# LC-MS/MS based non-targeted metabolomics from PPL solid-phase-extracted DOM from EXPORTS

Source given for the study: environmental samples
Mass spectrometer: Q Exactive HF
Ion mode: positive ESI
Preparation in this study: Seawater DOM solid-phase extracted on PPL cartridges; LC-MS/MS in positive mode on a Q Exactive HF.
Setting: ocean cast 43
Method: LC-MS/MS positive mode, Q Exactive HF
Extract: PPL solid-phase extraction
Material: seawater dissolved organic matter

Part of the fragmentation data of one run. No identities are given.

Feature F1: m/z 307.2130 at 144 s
dominant | 58.0658 222.1601
intermediate | 206.1654 250.1553 289.2016 307.2109
minor | 159.0805 247.1056 261.1197 289.1172

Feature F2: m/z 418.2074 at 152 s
dominant | 74.0971
intermediate | 219.0093
minor | 57.0706 75.1002 99.0450 157.1032 299.9030 303.3384 372.1185 373.1400

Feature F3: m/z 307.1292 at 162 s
dominant | 307.1274
intermediate | 159.0810 173.0964 187.0758 201.0906 215.1047 261.1180 275.1390 289.1169 289.1543

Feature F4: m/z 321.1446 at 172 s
dominant | 321.1436
intermediate | 187.0763 187.1110 201.0909 215.0707 215.1061 229.0865 275.1332 289.1176 303.1308

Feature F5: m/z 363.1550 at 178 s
dominant | 363.1535
intermediate | 74.0972 157.1013 159.0806 201.0913 213.0909 257.1187 303.1337 331.1295 345.1420

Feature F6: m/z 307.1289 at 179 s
dominant | 307.1267
intermediate | 145.1010 173.0961 187.0748 201.0908 215.1065 261.1176 275.1013 275.1391 289.1148

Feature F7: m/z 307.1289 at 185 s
dominant | 307.1261
intermediate | 159.0808 173.0959 187.0758 201.0910 215.1060 217.8829 247.1017 261.1174 289.1138

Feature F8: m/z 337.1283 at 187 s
dominant | 159.0798 173.0961 185.0956 189.0900 203.1049 231.1002 273.1136 277.1167 305.1131 319.1240

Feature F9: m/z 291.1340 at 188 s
dominant | 291.1326
intermediate | 124.0761 143.0856 157.1013 173.0969 185.0967 199.1121 245.1196 246.1137 273.1199

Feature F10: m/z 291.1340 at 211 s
dominant | 291.1317
intermediate | 157.1012 161.0962 185.0963 199.1127 203.1044 217.0834 231.1046 245.1239 246.1126

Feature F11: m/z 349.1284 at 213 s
dominant | 201.0918 215.1066 243.1024 349.1323
intermediate | 173.0964 225.0912 229.0850 229.1213 257.1174 331.1197

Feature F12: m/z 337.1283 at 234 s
dominant | 185.0962 187.1116 189.0909 199.1114 203.1062 213.0923 231.1006 245.1172 273.1120 291.1241

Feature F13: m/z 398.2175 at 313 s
dominant | 74.0971 202.1592
minor | 57.0706 213.0911 215.1078 229.1228 243.1010 317.1370 335.1488 363.1436

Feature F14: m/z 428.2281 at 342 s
dominant | 74.0970
intermediate | 57.0706 59.0499
minor | 73.0652 103.0757 221.9115 301.1420 303.3335

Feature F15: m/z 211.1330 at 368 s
dominant | 123.0807 153.0912 211.1318
intermediate | 71.0498 111.0445 125.0965 151.1119 165.1282
minor | 95.0861 193.1216

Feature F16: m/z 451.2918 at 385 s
dominant | 58.0659 74.0971
intermediate | 105.0340 191.0705 276.1234
minor | 57.0707 123.0806 163.0757 248.1273 361.1754

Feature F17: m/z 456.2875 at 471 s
dominant | 181.0649
intermediate | 74.0971 238.1227 266.1176
minor | 57.0706

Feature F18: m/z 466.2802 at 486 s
dominant | 74.0971
intermediate | 57.0706
minor | 191.9720 219.0724 298.1551 303.3431

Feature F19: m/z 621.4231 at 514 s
dominant | 74.0971
intermediate | 183.1624 185.1590
minor | 57.0706 147.1853 584.7553

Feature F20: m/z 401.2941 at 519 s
dominant | 74.0970
intermediate | 183.1625 231.1590
minor | 57.0707 69.0343 189.1120 190.9689 303.3356 309.1828 385.3309

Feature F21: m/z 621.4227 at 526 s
dominant | 74.0971
intermediate | 183.1625 217.2631
minor | 57.0706 147.1857 185.1604 265.2357 303.3298

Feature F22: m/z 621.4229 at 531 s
dominant | 74.0971
intermediate | 183.1624 219.2614
minor | 63.9135 147.1856 185.1598 296.8912 303.3286

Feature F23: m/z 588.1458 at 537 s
dominant | 74.0971
intermediate | 216.8650 216.8920
minor | 57.0706 134.8699 298.0652 303.3377 455.5461 476.5033 540.4442

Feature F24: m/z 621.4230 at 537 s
dominant | 74.0971
intermediate | 183.1621 185.1595
minor | 128.9564 140.0280 147.1851 303.3195

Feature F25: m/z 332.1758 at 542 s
dominant | 86.0606 265.1335
intermediate | 58.0659 180.0808 332.1758
minor | 303.3354

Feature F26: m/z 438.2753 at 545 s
dominant | 74.0971
intermediate | 57.0706 248.1079
minor | 154.0822

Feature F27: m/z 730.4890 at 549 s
dominant | 74.0971 183.1624
intermediate | 185.1586 218.1456
minor | 147.1855 211.9583 303.3406 361.9634 472.9141

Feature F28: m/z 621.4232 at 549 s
dominant | 74.0971
intermediate | 183.1625 185.1593
minor | 147.1857 217.2122 303.3384 335.1680

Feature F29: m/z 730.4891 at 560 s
dominant | 74.0971 183.1624
intermediate | 185.1590 218.1343
minor | 147.1854 303.3218 532.0266

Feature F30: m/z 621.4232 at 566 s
dominant | 74.0971
intermediate | 183.1625 185.1595
minor | 57.0707 147.1859 303.3183 544.3785
